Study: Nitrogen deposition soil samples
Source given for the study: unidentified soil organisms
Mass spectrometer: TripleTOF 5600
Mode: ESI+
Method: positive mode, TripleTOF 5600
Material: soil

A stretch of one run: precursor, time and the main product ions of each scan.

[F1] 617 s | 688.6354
653.594 (1000); 688.639 (813); 671.613 (341); 384.326 (188); 372.328 (145); 389.353 (140); 386.336 (139); 526.488 (129); 639.578 (95); 387.341 (86); 652.580 (86); 649.475 (80); 670.644 (76); 508.476 (71)

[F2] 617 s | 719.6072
666.598 (1000); 702.620 (575); 385.330 (303); 402.356 (235); 684.613 (217); 384.325 (214); 719.599 (136); 401.351 (127)

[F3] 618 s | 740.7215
681.658 (1000); 645.627 (775); 663.636 (268); 381.381 (127); 381.392 (111); 687.579 (63); 646.640 (61); 740.724 (57); 723.556 (53); 364.353 (49); 722.540 (32); 100.114 (32); 705.646 (31); 681.731 (31)

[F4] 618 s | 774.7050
774.711 (1000); 665.596 (618); 701.602 (561); 645.647 (431); 693.628 (372); 74.099 (302); 395.337 (225); 740.555 (211); 381.385 (207); 401.347 (184); 395.376 (168); 756.626 (155); 701.635 (150); 625.476 (141)

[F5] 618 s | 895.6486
701.620 (1000); 195.037 (909); 774.579 (769); 665.577 (760); 683.623 (313); 401.352 (258); 774.544 (256); 877.647 (218); 608.501 (182); 384.312 (181); 860.627 (162); 701.647 (122); 116.967 (120); 80.051 (49)

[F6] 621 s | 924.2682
355.073 (1000); 924.263 (903); 371.102 (655); 429.086 (494); 445.121 (418); 341.021 (263); 281.053 (254); 889.225 (241); 411.367 (147); 267.005 (138); 297.082 (121); 411.346 (115); 519.140 (105); 121.067 (99)

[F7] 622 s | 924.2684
355.070 (1000); 924.267 (801); 371.101 (723); 429.088 (688); 341.018 (390); 445.119 (383); 889.230 (259); 281.051 (250); 266.999 (128); 503.103 (85); 519.137 (73); 223.063 (72); 297.083 (59); 221.085 (41)

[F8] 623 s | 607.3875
495.261 (1000); 607.394 (604); 551.322 (548); 439.203 (477); 383.143 (318); 327.077 (124); 495.319 (54); 195.039 (32)

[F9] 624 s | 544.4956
526.481 (1000); 282.280 (474); 508.483 (235); 264.269 (174); 300.285 (107); 270.276 (56); 527.495 (54); 286.239 (44); 527.505 (34); 225.219 (32)

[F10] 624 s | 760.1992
665.597 (1000); 701.615 (569); 384.326 (364); 401.352 (293); 754.541 (257); 683.607 (228); 355.069 (121); 371.101 (103); 281.050 (59); 429.086 (51); 341.021 (47); 267.000 (38); 742.632 (37); 355.306 (37)

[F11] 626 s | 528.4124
510.471 (1000); 510.491 (761); 528.416 (490); 493.423 (272); 133.086 (177); 89.062 (173); 181.087 (165); 85.102 (141); 177.110 (122); 133.101 (106); 107.046 (95); 117.089 (66); 105.073 (63); 163.072 (59)

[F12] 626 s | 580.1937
281.050 (1000); 503.104 (736); 223.064 (476); 545.459 (226); 299.059 (184); 562.506 (184); 545.531 (181); 297.083 (167); 415.032 (158); 147.067 (141); 207.037 (111); 109.105 (101); 137.132 (91); 545.485 (90)

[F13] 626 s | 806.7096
122.097 (1000); 665.606 (346); 806.698 (318); 667.615 (154); 685.615 (117); 685.667 (117); 617.539 (74); 403.370 (45); 667.650 (39); 121.103 (33)

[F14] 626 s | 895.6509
701.610 (1000); 195.034 (710); 665.581 (597); 683.613 (510); 665.618 (377); 895.652 (293); 877.734 (144); 121.098 (107); 311.269 (43)

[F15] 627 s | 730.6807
667.610 (1000); 386.342 (351); 685.624 (342); 707.602 (253); 384.327 (227); 403.368 (188); 401.353 (170); 730.684 (120); 668.611 (86)

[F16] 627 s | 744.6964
667.612 (1000); 386.342 (414); 685.623 (309); 401.354 (164); 744.697 (163); 403.366 (160); 384.325 (143)

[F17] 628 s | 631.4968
586.436 (1000); 474.312 (677); 530.376 (524); 631.497 (154); 362.192 (93); 418.251 (92)

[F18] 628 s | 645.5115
586.437 (1000); 474.312 (634); 530.372 (483); 418.248 (180); 362.185 (77)

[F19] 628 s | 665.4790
647.644 (1000); 383.401 (250); 586.439 (205); 381.385 (193); 474.314 (137); 530.375 (107); 100.113 (76); 366.374 (73); 364.358 (63); 418.254 (31)

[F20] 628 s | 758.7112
758.712 (1000); 667.603 (518); 383.400 (415); 381.379 (372); 74.099 (354); 685.627 (236); 647.654 (161); 474.314 (150); 386.342 (113); 366.378 (108); 530.382 (106); 411.365 (102); 384.324 (96); 364.366 (93)

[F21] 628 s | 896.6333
572.523 (1000); 896.635 (598); 554.515 (542); 734.575 (192); 195.037 (125); 282.276 (111); 702.632 (92); 587.430 (61); 586.431 (61); 518.492 (57); 878.665 (37); 879.607 (37)

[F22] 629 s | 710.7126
647.644 (1000); 665.653 (551); 381.384 (155); 383.401 (131); 366.371 (36); 100.114 (31)

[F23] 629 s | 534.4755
517.215 (1000); 173.079 (405); 516.476 (400); 534.476 (305); 499.445 (295); 155.071 (271); 281.046 (147); 80.047 (118); 245.039 (69); 60.087 (34)

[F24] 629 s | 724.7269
647.643 (1000); 665.657 (682); 383.401 (170); 381.384 (141); 364.357 (48); 366.374 (43); 100.114 (35)

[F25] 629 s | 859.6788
647.643 (1000); 665.654 (764); 195.036 (312); 859.681 (202); 748.524 (122); 381.384 (112); 383.396 (90); 116.969 (57); 364.356 (39); 273.166 (38); 723.587 (37)

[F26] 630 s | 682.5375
646.631 (1000); 664.637 (317); 382.387 (259); 381.385 (189); 361.275 (78); 365.361 (58); 364.359 (38); 100.113 (37); 665.506 (34); 682.532 (31)

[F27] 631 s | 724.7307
647.642 (1000); 665.654 (614); 383.399 (169); 381.385 (134); 366.372 (38); 100.113 (33); 364.357 (31)

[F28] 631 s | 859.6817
647.643 (1000); 665.658 (807); 195.036 (221); 383.398 (92); 381.397 (54); 726.574 (36); 276.265 (35); 381.379 (33); 510.463 (30)

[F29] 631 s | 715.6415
697.543 (1000); 535.491 (380); 517.478 (315); 262.254 (179); 625.552 (165); 643.563 (153); 263.257 (145); 276.270 (118); 277.273 (117); 534.492 (98); 521.562 (81); 679.600 (78); 349.275 (61); 519.504 (58)

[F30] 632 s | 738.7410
647.642 (1000); 665.648 (763); 383.404 (119); 381.386 (114); 738.732 (100); 74.097 (100); 649.651 (38); 648.663 (38); 720.525 (36); 703.593 (35); 549.499 (35); 411.367 (34); 720.564 (32); 366.381 (31)
